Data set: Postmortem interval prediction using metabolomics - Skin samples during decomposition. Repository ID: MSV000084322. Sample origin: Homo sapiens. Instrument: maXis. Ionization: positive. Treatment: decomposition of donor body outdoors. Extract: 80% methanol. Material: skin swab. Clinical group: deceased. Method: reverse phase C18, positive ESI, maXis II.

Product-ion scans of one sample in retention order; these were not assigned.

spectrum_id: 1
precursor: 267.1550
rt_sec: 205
peakList:
  100.0284: 0.10
  108.0927: 0.07
  126.0288: 0.08
  147.1318: 0.07
  161.1279: 0.07
  177.0901: 0.11
  179.0750: 0.09
  183.1161: 0.07
  249.0779: 0.12
  267.1565: 1.00

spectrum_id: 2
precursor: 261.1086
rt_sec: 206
peakList:
  123.0799: 0.66
  133.0957: 0.50
  143.1097: 0.61
  159.0793: 0.72
  178.0802: 0.49
  205.1203: 0.60
  216.0639: 0.70
  217.1235: 0.54
  224.1359: 0.48
  227.1322: 1.00

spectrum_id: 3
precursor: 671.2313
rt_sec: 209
peakList:
  81.0327: 0.50
  91.0414: 0.32
  181.0473: 1.00
  199.0499: 0.44
  215.0182: 0.32
  249.1082: 0.32
  306.2082: 0.30
  343.1010: 0.96
  461.1959: 0.33
  463.2023: 0.36

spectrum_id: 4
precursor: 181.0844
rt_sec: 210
peakList:
  79.0558: 0.17
  95.0876: 0.12
  105.0304: 0.49
  121.0589: 0.11
  123.0267: 0.18
  123.0454: 1.00
  146.9891: 0.18
  163.0793: 0.29
  165.0859: 0.22
  181.0884: 0.77

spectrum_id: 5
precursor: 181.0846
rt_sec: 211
peakList:
  91.0552: 0.18
  105.0356: 0.99
  123.0388: 1.00
  136.1166: 0.15
  139.0027: 0.14
  145.0135: 0.19
  159.9729: 0.17
  163.0699: 0.20
  181.0810: 0.98

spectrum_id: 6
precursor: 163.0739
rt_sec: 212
peakList:
  105.0368: 0.47
  107.0664: 0.21
  130.0424: 0.15
  145.0199: 0.17
  158.0154: 0.13
  163.0728: 1.00

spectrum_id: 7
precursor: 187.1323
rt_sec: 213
peakList:
  93.0676: 0.11
  111.0780: 0.12
  122.1040: 0.19
  133.0987: 0.19
  163.1157: 0.16
  164.1225: 0.13
  169.1124: 0.14
  169.1362: 0.13
  170.0826: 0.15
  187.1295: 1.00

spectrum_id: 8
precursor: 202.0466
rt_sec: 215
peakList:
  121.1051: 0.74
  146.9598: 0.61
  161.0989: 1.00
  162.0346: 0.67
  167.1092: 0.68
  185.1155: 0.67

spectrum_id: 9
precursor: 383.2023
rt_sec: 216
peakList:
  123.0420: 0.42
  165.0761: 0.24
  189.0474: 0.27
  194.1277: 0.24
  209.1110: 0.26
  259.1443: 0.30
  282.1127: 0.23
  293.2268: 0.27
  360.1735: 0.24
  381.1820: 1.00

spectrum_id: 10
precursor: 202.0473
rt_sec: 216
peakList:
  91.8793: 0.05
  99.0727: 0.15
  111.1154: 0.15
  142.9464: 0.13
  185.1000: 0.12
  185.1184: 0.15
  186.1070: 0.13
  187.1390: 0.13
  202.0494: 1.00

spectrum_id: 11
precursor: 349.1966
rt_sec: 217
peakList:
  135.0820: 0.04
  205.1139: 0.04
  231.1832: 0.04
  249.1271: 0.04
  313.1565: 0.06
  325.1659: 0.04
  331.1816: 0.07
  347.1508: 0.05
  347.1816: 0.10
  349.1989: 1.00

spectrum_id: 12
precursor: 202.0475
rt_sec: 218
peakList:
  103.0726: 0.13
  106.0691: 0.21
  163.0471: 0.12
  182.0474: 0.09
  183.0287: 0.15
  183.0834: 0.09
  183.1347: 0.17
  185.1064: 0.21
  197.0164: 0.22
  202.0460: 1.00

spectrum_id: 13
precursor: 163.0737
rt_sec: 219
peakList:
  105.0021: 0.20
  105.0344: 1.00

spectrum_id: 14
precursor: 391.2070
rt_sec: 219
peakList:
  153.0526: 0.05
  199.0615: 0.05
  247.0839: 0.06
  299.0866: 0.07
  333.1559: 0.05
  373.1725: 0.06
  389.0970: 0.06
  389.1880: 0.06
  389.2481: 0.23
  391.2070: 1.00

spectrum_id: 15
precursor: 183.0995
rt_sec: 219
peakList:
  95.0849: 0.19
  113.9536: 0.21
  115.0418: 0.30
  123.0374: 0.29
  123.0810: 0.28
  137.0967: 0.19
  147.0888: 0.22
  165.0810: 0.20
  166.1325: 0.25
  183.0956: 1.00

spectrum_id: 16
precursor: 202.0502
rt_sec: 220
peakList:
  114.0367: 0.13
  129.0611: 0.09
  159.0802: 0.10
  165.0534: 0.10
  165.1306: 0.09
  166.0916: 0.18
  178.9776: 0.13
  183.1068: 0.10
  197.0127: 0.07
  202.0494: 1.00

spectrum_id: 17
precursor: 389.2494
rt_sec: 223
peakList:
  217.0468: 0.06
  217.0745: 0.09
  231.0687: 0.06
  234.0554: 0.05
  323.1007: 0.05
  351.1224: 0.10
  371.2635: 0.06
  373.1816: 0.05
  387.1497: 0.06
  389.2481: 1.00

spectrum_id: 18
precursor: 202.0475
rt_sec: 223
peakList:
  105.0665: 0.14
  113.0934: 0.11
  128.0847: 0.15
  141.0871: 0.14
  143.0882: 0.15
  147.1192: 0.09
  153.0848: 0.14
  165.0194: 0.09
  184.1311: 0.14
  202.0488: 1.00

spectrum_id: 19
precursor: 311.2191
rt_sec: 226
peakList:
  191.1037: 0.29
  211.1684: 0.60
  212.1735: 0.28
  275.1933: 0.26
  293.2125: 1.00
  294.1678: 0.30
  295.1920: 0.54
  309.1739: 0.32
  309.2115: 0.36
  311.2171: 0.57

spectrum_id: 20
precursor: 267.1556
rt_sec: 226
peakList:
  95.0852: 0.15
  99.0450: 0.35
  189.1124: 0.19
  195.0556: 0.20
  211.1145: 0.14
  233.1609: 0.17
  251.1850: 0.15
  262.0880: 0.15
  265.1515: 0.19
  267.1524: 1.00

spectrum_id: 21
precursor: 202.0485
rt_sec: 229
peakList:
  86.9228: 0.07
  99.0541: 0.19
  103.0695: 0.21
  105.0351: 0.21
  141.0972: 0.20
  156.1337: 0.19
  161.0515: 0.17
  170.0772: 0.24
  176.9773: 0.16
  202.0475: 1.00

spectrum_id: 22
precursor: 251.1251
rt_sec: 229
peakList:
  99.0448: 0.62
  123.0318: 0.66
  147.1115: 0.50
  164.0361: 0.47
  181.0510: 0.57
  191.1672: 0.45
  211.0941: 0.45
  235.1395: 0.46
  247.0845: 0.71
  249.1481: 1.00

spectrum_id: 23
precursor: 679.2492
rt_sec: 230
peakList:
  93.0719: 0.04
  105.0718: 0.04
  335.1864: 0.14
  337.1020: 0.56
  338.1046: 0.14
  363.1713: 0.05
  365.1344: 1.00
  366.1387: 0.16
  367.1829: 0.05
  367.2198: 0.05

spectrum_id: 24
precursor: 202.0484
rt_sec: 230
peakList:
  116.9637: 0.15
  123.0496: 0.21
  125.0988: 0.15
  147.1239: 0.09
  156.0606: 0.11
  174.0528: 0.24
  179.0059: 0.30
  185.0945: 0.13
  202.0488: 1.00

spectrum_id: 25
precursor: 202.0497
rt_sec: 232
peakList:
  125.0993: 0.03
  132.9335: 0.11
  183.1389: 0.11
  184.9050: 0.14
  189.0786: 0.12
  195.0663: 0.09
  202.0501: 1.00

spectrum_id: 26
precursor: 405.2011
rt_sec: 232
peakList:
  189.1125: 0.37
  213.1130: 1.00
  217.1080: 0.35
  231.1225: 0.68
  233.0792: 0.74
  245.1444: 0.59
  387.1672: 0.57
  387.2080: 0.95
  388.2092: 0.54
  403.2117: 0.39

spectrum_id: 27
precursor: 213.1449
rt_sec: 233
peakList:
  99.0384: 0.52
  105.0350: 0.86
  106.0285: 0.51
  125.0624: 0.41
  150.0630: 1.00
  165.0925: 0.58
  194.1657: 0.77
  195.1219: 0.43
  195.1803: 0.43
  196.1998: 0.40

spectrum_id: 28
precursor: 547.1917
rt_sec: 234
peakList:
  233.0448: 0.03
  233.0768: 0.14
  234.0850: 0.03
  277.1135: 0.02
  320.1698: 0.02
  335.1859: 0.04
  337.1047: 1.00
  338.1022: 0.14
  376.7346: 0.02
  545.2829: 0.02

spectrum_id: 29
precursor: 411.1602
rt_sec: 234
peakList:
  139.1182: 0.04
  149.0981: 0.07
  225.1319: 0.04
  239.1272: 0.04
  291.1198: 0.14
  292.1131: 0.04
  351.1188: 0.05
  409.2182: 0.07
  409.2541: 0.06
  411.1643: 1.00

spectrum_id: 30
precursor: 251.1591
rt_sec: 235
peakList:
  82.9479: 0.12
  175.0865: 0.10
  191.9468: 0.08
  229.0733: 0.07
  233.1258: 0.06
  233.1526: 0.13
  249.1159: 0.05
  251.1613: 1.00

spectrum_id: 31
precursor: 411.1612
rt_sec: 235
peakList:
  99.0438: 0.07
  231.1199: 0.07
  291.1155: 0.09
  351.1202: 0.09
  351.1471: 0.08
  374.2220: 0.09
  409.1843: 0.11
  409.2158: 0.08
  409.2535: 0.11
  411.1594: 1.00

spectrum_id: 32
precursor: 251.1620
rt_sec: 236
peakList:
  121.9643: 0.05
  205.0045: 0.14
  245.1981: 0.05
  251.1656: 1.00

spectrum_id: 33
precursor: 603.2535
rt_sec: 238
peakList:
  261.1069: 0.17
  363.1787: 0.05
  364.1451: 0.03
  364.1794: 0.03
  365.1335: 1.00
  366.1438: 0.17
  367.1357: 0.03
  367.2202: 0.02
  409.0548: 0.03
  455.1030: 0.03

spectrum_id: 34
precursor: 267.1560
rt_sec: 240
peakList:
  107.0230: 0.14
  128.0992: 0.10
  159.0927: 0.10
  173.0608: 0.11
  183.1045: 0.10
  209.1183: 0.10
  233.1505: 0.10
  249.1425: 0.14
  251.1389: 0.11
  267.1538: 1.00

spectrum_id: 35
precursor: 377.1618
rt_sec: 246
peakList:
  105.0322: 0.08
  160.9876: 0.24
  178.9994: 0.06
  197.0077: 0.07
  215.0236: 0.10
  258.0983: 1.00
  259.0967: 0.08
  295.0847: 0.18
  296.0881: 0.09
  313.0953: 0.11

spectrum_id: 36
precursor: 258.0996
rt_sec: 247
peakList:
  105.0329: 0.26
  106.0372: 0.17
  117.0914: 0.22
  160.9883: 0.21
  163.0708: 0.73
  164.0793: 1.00
  197.0096: 0.37
  215.0202: 0.67
  240.1295: 0.66
  258.0993: 0.41

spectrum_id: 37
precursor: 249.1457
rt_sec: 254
peakList:
  149.0632: 0.05
  163.0882: 0.06
  165.1273: 0.05
  169.0930: 0.10
  173.0956: 0.08
  175.1195: 0.06
  203.0611: 0.07
  230.1114: 0.07
  231.1444: 0.05
  249.1452: 1.00

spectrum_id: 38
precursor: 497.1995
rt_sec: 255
peakList:
  175.1136: 0.06
  259.0460: 0.04
  259.0923: 0.36
  260.1027: 0.04
  261.1074: 1.00
  262.1113: 0.16
  317.1280: 0.06
  377.1521: 0.07
  437.1694: 0.09
  497.2002: 0.49

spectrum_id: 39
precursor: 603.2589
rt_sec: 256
peakList:
  233.0674: 0.04
  251.0677: 0.04
  259.0975: 0.09
  261.1091: 0.21
  337.0994: 0.08
  365.1375: 1.00
  365.1853: 0.07
  366.1386: 0.23
  367.1409: 0.06
  367.2011: 0.05

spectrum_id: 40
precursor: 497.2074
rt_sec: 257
peakList:
  149.0652: 0.02
  259.0938: 0.99
  260.0951: 0.15
  261.1081: 1.00
  262.1035: 0.06
  377.1165: 0.02
  437.1406: 0.03
  437.1773: 0.03
  461.2586: 0.02
  495.1894: 0.02

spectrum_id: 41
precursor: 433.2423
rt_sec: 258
peakList:
  189.1118: 0.37
  227.1232: 0.80
  228.1229: 0.24
  245.1366: 1.00
  246.1504: 0.15
  247.1513: 0.19
  261.1111: 0.21
  415.2316: 0.58
  416.2307: 0.19
  431.2357: 0.16

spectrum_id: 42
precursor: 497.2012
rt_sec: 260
peakList:
  259.0940: 0.19
  261.1102: 1.00
  262.1125: 0.09
  307.1113: 0.07
  377.1536: 0.13
  437.1615: 0.13
  437.1855: 0.10
  438.1732: 0.09
  495.2633: 0.14
  497.2007: 0.68

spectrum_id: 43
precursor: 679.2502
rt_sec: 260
peakList:
  195.1088: 0.07
  237.1564: 0.09
  337.0400: 0.07
  337.1017: 0.58
  338.1094: 0.16
  363.1730: 0.07
  365.1320: 1.00
  366.1285: 0.25
  367.1377: 0.10
  471.1863: 0.12

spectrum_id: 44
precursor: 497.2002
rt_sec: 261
peakList:
  193.1195: 0.07
  235.1344: 0.05
  259.0961: 0.13
  261.1071: 1.00
  262.1090: 0.11
  337.1035: 0.08
  377.1594: 0.10
  437.1728: 0.09
  438.1770: 0.08
  497.2019: 0.39

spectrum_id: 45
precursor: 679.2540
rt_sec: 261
peakList:
  249.1598: 0.05
  335.1813: 0.05
  337.0390: 0.05
  337.1006: 0.59
  338.0638: 0.05
  338.1019: 0.15
  365.1360: 1.00
  366.1399: 0.26
  367.1986: 0.05
  471.1958: 0.08

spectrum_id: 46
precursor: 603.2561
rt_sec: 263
peakList:
  127.0795: 0.06
  172.1192: 0.06
  261.1059: 0.41
  337.1025: 0.06
  365.0746: 0.06
  365.1356: 1.00
  366.1384: 0.33
  600.3253: 0.07
  601.2090: 0.07
  601.3198: 0.06

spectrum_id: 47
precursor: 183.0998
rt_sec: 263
peakList:
  95.0591: 0.84
  107.0910: 0.73
  137.0857: 0.53
  143.9803: 0.68
  159.9734: 1.00
  165.1006: 0.62
  168.0437: 0.65
  177.9703: 0.90
  180.0643: 0.95
  181.0723: 0.61

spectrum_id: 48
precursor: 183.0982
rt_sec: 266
peakList:
  85.1052: 0.21
  97.9577: 0.16
  125.0231: 0.14
  135.0888: 0.18
  141.1105: 0.14
  141.9588: 0.14
  143.1080: 0.46
  164.1456: 0.15
  181.1188: 0.14
  183.0994: 1.00

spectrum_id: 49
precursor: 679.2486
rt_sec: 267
peakList:
  167.0808: 0.03
  307.1564: 0.03
  337.1054: 0.67
  338.1057: 0.10
  351.1962: 0.05
  353.2176: 0.04
  365.1351: 1.00
  366.1417: 0.20
  367.1411: 0.10
  677.3228: 0.04

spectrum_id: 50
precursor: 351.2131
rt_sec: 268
peakList:
  117.0895: 0.05
  197.1161: 0.04
  233.0997: 0.04
  251.0869: 0.07
  313.9671: 0.04
  333.2194: 0.05
  334.2091: 0.04
  334.3138: 0.04
  349.1892: 0.13
  351.2110: 1.00

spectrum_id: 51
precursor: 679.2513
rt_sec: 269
peakList:
  243.1077: 0.04
  337.1035: 0.59
  338.0970: 0.14
  365.0662: 0.06
  365.1349: 1.00
  366.1386: 0.28
  367.1269: 0.07
  367.2009: 0.04
  491.2521: 0.05
  677.3383: 0.05

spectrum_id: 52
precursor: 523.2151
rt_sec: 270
peakList:
  117.0529: 0.14
  189.1180: 0.14
  337.1080: 0.11
  365.1071: 0.11
  403.1852: 0.17
  463.1910: 0.19
  520.2941: 0.12
  521.2874: 0.19
  521.3331: 0.25
  523.2097: 1.00

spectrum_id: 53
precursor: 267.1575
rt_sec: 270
peakList:
  167.1087: 0.06
  173.1520: 0.05
  189.1343: 0.06
  209.1211: 0.08
  231.1225: 0.06
  243.0835: 0.03
  249.1490: 0.08
  251.1626: 0.07
  263.9355: 0.03
  267.1552: 1.00

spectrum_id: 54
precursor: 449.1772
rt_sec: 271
peakList:
  189.1152: 0.03
  227.1150: 0.03
  241.1462: 0.04
  245.1383: 0.04
  259.1565: 0.06
  261.1084: 0.03
  333.0923: 0.11
  429.2307: 0.06
  447.2421: 0.05
  449.1766: 1.00

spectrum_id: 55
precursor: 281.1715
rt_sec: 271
peakList:
  93.0684: 0.05
  99.1089: 0.05
  135.0729: 0.05
  207.1836: 0.04
  209.1931: 0.06
  225.0813: 0.05
  247.2345: 0.05
  279.1589: 0.04
  279.2036: 0.09
  281.1710: 1.00

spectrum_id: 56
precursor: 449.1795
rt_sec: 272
peakList:
  145.0846: 0.04
  151.1064: 0.04
  229.0650: 0.09
  233.0823: 0.07
  241.1310: 0.07
  395.2248: 0.04
  429.2572: 0.08
  447.2425: 0.08
  447.2926: 0.06
  449.1800: 1.00

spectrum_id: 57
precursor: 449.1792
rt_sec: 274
peakList:
  149.0631: 0.39
  193.0855: 0.29
  227.1261: 0.30
  241.1445: 0.49
  242.1502: 0.16
  245.1352: 0.19
  259.1587: 0.30
  429.2425: 0.64
  447.2400: 0.16
  449.1730: 1.00

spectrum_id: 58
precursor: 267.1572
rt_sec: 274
peakList:
  98.1053: 0.08
  99.0463: 0.08
  149.1244: 0.09
  191.1839: 0.10
  193.0516: 0.08
  209.1414: 0.08
  234.1169: 0.09
  249.1533: 0.12
  251.1991: 0.37
  267.1558: 1.00

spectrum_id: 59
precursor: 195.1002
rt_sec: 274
peakList:
  82.9847: 0.91
  105.0330: 0.46
  115.0572: 1.00
  121.0614: 0.76
  139.0558: 0.35
  177.1134: 0.65

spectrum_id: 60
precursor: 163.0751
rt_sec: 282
peakList:
  105.0333: 1.00
  105.7500: 0.16

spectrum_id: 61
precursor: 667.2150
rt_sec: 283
peakList:
  169.0960: 0.11
  335.2148: 0.12
  337.1005: 1.00
  338.1083: 0.25
  353.0954: 0.70
  353.1773: 0.14
  354.1033: 0.19
  489.2156: 0.19
  609.2430: 0.29
  665.3550: 0.12

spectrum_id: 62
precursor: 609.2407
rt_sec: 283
peakList:
  261.1089: 0.29
  267.1552: 0.15
  337.1067: 0.21
  338.0977: 0.26
  353.0956: 0.16
  367.1150: 0.13
  429.1547: 0.16
  549.2215: 0.36
  607.3083: 0.19
  609.2354: 1.00

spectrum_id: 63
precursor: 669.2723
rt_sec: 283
peakList:
  169.0964: 0.08
  287.1627: 0.07
  337.1003: 0.23
  353.1015: 0.11
  489.2214: 0.07
  549.2311: 0.13
  609.2037: 0.07
  609.2486: 0.25
  610.2570: 0.08
  669.2724: 1.00

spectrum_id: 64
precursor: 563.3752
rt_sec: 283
peakList:
  227.1266: 0.07
  277.1541: 0.07
  323.1731: 0.13
  337.1006: 0.11
  337.2520: 0.06
  353.0995: 0.11
  373.1874: 0.08
  561.2841: 0.07
  561.3335: 0.08
  563.3696: 1.00

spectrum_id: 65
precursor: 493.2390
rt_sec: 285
peakList:
  175.1441: 0.07
  213.1037: 0.08
  223.0761: 0.11
  225.0665: 0.06
  253.1393: 0.07
  303.0404: 0.07
  335.1540: 0.07
  455.2342: 0.08
  491.2556: 0.09
  493.2407: 1.00

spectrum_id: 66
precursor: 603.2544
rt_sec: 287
peakList:
  245.1435: 0.10
  261.1082: 0.35
  293.1624: 0.09
  337.1100: 0.26
  365.1328: 1.00
  366.1380: 0.21
  367.1439: 0.09
  447.2100: 0.09
  469.1742: 0.09
  601.3523: 0.12

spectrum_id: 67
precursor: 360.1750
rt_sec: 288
peakList:
  105.0333: 0.17
  123.0433: 0.07
  163.0443: 0.18
  163.0760: 1.00
  164.0777: 0.19
  181.1271: 0.08
  325.1969: 0.09
  341.1666: 0.08
  343.1269: 0.09
  343.1957: 0.07

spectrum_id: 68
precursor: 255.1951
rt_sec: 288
peakList:
  107.0900: 0.15
  113.0949: 0.14
  117.0965: 0.25
  163.0734: 1.00
  164.0692: 0.19
  197.1229: 0.12
  209.0917: 0.14
  211.1012: 0.14
  237.2222: 0.20
  239.1289: 0.22

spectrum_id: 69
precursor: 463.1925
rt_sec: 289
peakList:
  123.0277: 0.03
  143.1115: 0.04
  233.0740: 0.06
  243.0666: 0.05
  243.0916: 0.07
  307.1636: 0.04
  347.1080: 0.06
  429.2578: 0.04
  461.2121: 0.05
  463.1932: 1.00

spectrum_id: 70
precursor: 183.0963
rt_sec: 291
peakList:
  97.1036: 1.00
  97.9692: 0.80
  123.0680: 0.89
  123.0823: 0.86
  159.9586: 0.80
  167.1012: 0.98
  176.9312: 1.00

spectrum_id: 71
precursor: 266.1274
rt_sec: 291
peakList:
  91.0533: 0.51
  105.0399: 0.58
  163.0610: 0.48
  163.1102: 0.58
  191.0968: 0.46
  192.1015: 0.47
  205.1221: 0.71
  231.1810: 0.56
  243.0077: 0.47
  266.1264: 1.00

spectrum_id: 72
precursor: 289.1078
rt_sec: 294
peakList:
  91.0562: 0.55
  95.0874: 0.61
  123.1189: 0.62
  143.0991: 0.76
  213.0874: 0.76
  218.2007: 0.62
  261.1815: 1.00
  268.1222: 0.72
  269.1451: 0.70
  287.1590: 0.60

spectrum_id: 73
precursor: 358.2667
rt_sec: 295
peakList:
  95.0856: 0.24
  105.0356: 0.38
  163.0560: 0.35
  163.0757: 1.00
  164.0818: 0.24
  183.1430: 0.25
  200.1984: 0.26
  209.0561: 0.25
  341.2007: 0.63
  341.2466: 0.90

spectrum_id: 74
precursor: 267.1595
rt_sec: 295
peakList:
  105.0300: 0.57
  106.0351: 0.51
  119.0819: 0.49
  163.0695: 1.00
  226.1323: 0.70
  237.1472: 0.52
  246.0006: 0.53
  249.1461: 0.58
  251.1989: 0.62
  261.0770: 0.46

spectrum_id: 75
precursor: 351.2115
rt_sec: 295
peakList:
  147.0978: 0.08
  149.0571: 0.10
  163.0672: 0.08
  177.1123: 0.09
  187.1142: 0.10
  239.1313: 0.08
  335.1797: 0.07
  349.1521: 0.07
  349.1945: 0.24
  351.2124: 1.00

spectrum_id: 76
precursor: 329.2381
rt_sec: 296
peakList:
  119.0533: 0.32
  129.0671: 0.68
  130.0463: 0.63
  149.0566: 0.51
  200.2078: 0.38
  265.2115: 0.50
  277.2220: 0.34
  293.2022: 0.40
  295.1852: 0.41
  329.2403: 1.00

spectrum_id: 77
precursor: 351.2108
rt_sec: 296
peakList:
  114.0760: 0.13
  163.0803: 0.10
  269.0410: 0.11
  315.2088: 0.13
  333.2027: 0.15
  333.3009: 0.15
  335.2570: 0.10
  349.1491: 0.12
  349.1951: 0.20
  351.2083: 1.00

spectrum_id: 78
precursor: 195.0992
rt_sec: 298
peakList:
  93.0662: 0.14
  101.0494: 0.21
  135.1087: 0.11
  177.0513: 0.19
  195.1020: 1.00

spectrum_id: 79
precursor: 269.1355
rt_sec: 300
peakList:
  121.0983: 0.07
  169.0504: 0.07
  171.0489: 0.07
  222.1828: 0.09
  224.1320: 0.08
  229.2283: 0.10
  235.2047: 0.10
  251.1719: 0.09
  267.1522: 0.09
  269.1355: 1.00

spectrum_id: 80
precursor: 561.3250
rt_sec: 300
peakList:
  83.0383: 0.36
  211.0939: 0.37
  279.1519: 0.49
  307.0994: 0.52
  307.1530: 0.57
  337.1030: 0.52
  355.2154: 1.00
  545.2694: 0.42
  559.2772: 0.58
  561.3188: 0.94

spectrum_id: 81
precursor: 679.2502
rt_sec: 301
peakList:
  337.0057: 0.04
  337.1018: 0.55
  338.1024: 0.05
  338.1175: 0.06
  363.1632: 0.04
  365.1367: 1.00
  365.2225: 0.04
  366.1418: 0.22
  367.1389: 0.10
  367.2081: 0.04

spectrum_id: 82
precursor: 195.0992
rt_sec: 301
peakList:
  149.0791: 1.00
  177.1243: 0.85
  193.0358: 0.34

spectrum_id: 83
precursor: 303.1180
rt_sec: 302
peakList:
  127.0622: 0.09
  164.0629: 0.10
  167.1064: 0.09
  181.0770: 0.10
  243.0311: 0.14
  261.0963: 0.10
  261.1391: 0.09
  283.0079: 0.16
  301.2152: 0.11
  303.1214: 1.00

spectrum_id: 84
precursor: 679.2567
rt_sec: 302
peakList:
  149.1339: 0.04
  294.1422: 0.04
  335.2206: 0.04
  337.1039: 0.54
  338.1078: 0.10
  365.1347: 1.00
  365.1849: 0.04
  365.2167: 0.03
  366.1395: 0.29
  367.1157: 0.04

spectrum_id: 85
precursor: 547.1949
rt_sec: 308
peakList:
  233.0789: 0.14
  261.1285: 0.05
  335.1859: 0.05
  335.2123: 0.05
  337.0362: 0.07
  337.1056: 1.00
  338.1076: 0.25
  339.1020: 0.07
  545.3229: 0.07
  545.3612: 0.08

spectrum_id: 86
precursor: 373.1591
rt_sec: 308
peakList:
  85.1038: 0.40
  88.9070: 0.50
  149.0591: 1.00
  191.0719: 0.81
  243.1201: 0.41
  259.1261: 0.42
  269.0161: 0.44
  355.2386: 0.42
  371.0971: 0.38
  371.3026: 0.41

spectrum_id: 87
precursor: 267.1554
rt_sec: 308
peakList:
  163.1444: 0.06
  171.0812: 0.08
  191.1448: 0.07
  191.1704: 0.09
  205.1920: 0.08
  209.0857: 0.08
  209.1073: 0.07
  223.1751: 0.07
  233.1962: 0.09
  267.1527: 1.00

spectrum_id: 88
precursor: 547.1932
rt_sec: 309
peakList:
  177.1276: 0.03
  227.1223: 0.05
  233.0773: 0.20
  261.1082: 0.04
  335.2095: 0.06
  337.1028: 1.00
  338.0350: 0.04
  338.1059: 0.29
  545.2778: 0.06
  545.3436: 0.05

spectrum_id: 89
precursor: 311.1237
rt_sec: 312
peakList:
  121.1002: 0.13
  142.9424: 0.27
  155.0821: 0.17
  165.1037: 0.12
  277.2126: 0.26
  291.1962: 0.38
  295.2042: 0.39
  295.2261: 0.56
  309.1685: 0.27
  311.1259: 1.00

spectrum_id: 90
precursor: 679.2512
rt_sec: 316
peakList:
  337.1006: 0.63
  337.2332: 0.04
  338.1031: 0.17
  365.1355: 1.00
  365.2286: 0.05
  366.1377: 0.21
  367.2140: 0.04
  381.1280: 0.11
  382.1343: 0.04
  677.4428: 0.05

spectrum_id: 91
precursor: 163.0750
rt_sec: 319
peakList:
  87.0526: 0.02
  91.0513: 0.07
  105.0178: 0.12
  105.0344: 0.18
  163.0731: 1.00

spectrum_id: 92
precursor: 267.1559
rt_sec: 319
peakList:
  99.0839: 0.08
  105.0405: 0.09
  147.0848: 0.08
  167.1006: 0.09
  181.0514: 0.09
  205.1909: 0.09
  215.0256: 0.08
  249.1532: 0.14
  260.0959: 0.11
  267.1553: 1.00

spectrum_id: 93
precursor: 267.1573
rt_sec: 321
peakList:
  123.1235: 0.13
  173.0781: 0.12
  195.1049: 0.09
  215.0265: 0.09
  231.1087: 0.14
  234.1475: 0.12
  250.1737: 0.10
  251.1963: 0.10
  263.0793: 0.09
  267.1547: 1.00

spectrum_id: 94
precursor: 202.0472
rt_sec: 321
peakList:
  115.0842: 0.10
  157.0668: 0.10
  160.9925: 0.06
  178.9811: 0.09
  184.1485: 0.09
  188.1300: 0.14
  202.0456: 1.00

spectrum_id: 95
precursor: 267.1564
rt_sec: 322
peakList:
  97.1034: 0.18
  112.9768: 0.14
  123.0469: 0.20
  150.1009: 0.17
  197.0806: 0.20
  209.1087: 0.17
  242.8526: 0.16
  261.0909: 0.20
  262.1031: 0.16
  267.1532: 1.00

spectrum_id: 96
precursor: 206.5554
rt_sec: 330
peakList:
  105.0351: 1.00
  106.0232: 0.17
  148.8223: 0.05
  160.9963: 0.42
  179.0025: 0.22
  197.0026: 0.16
  198.0361: 0.22

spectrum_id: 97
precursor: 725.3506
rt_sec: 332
peakList:
  337.1075: 0.17
  337.2352: 0.03
  338.1008: 0.07
  339.1031: 0.02
  409.1547: 0.03
  411.2348: 1.00
  412.2301: 0.14
  413.2442: 0.06
  723.3602: 0.03
  723.4407: 0.03

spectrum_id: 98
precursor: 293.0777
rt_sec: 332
peakList:
  127.0742: 0.05
  149.0260: 0.05
  149.0587: 0.06
  150.0737: 0.06
  151.0708: 0.06
  175.0728: 0.05
  191.1837: 0.06
  235.1327: 0.04
  291.1638: 0.05
  293.0765: 1.00

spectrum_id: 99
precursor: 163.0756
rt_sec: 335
peakList:
  105.0325: 0.48
  106.0236: 0.07
  163.0731: 1.00

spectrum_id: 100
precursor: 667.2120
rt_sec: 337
peakList:
  335.2300: 0.03
  337.0094: 0.03
  337.1052: 1.00
  337.2274: 0.04
  338.1056: 0.27
  351.1834: 0.03
  353.1044: 0.13
  355.1507: 0.04
  371.2198: 0.03
  665.4171: 0.05
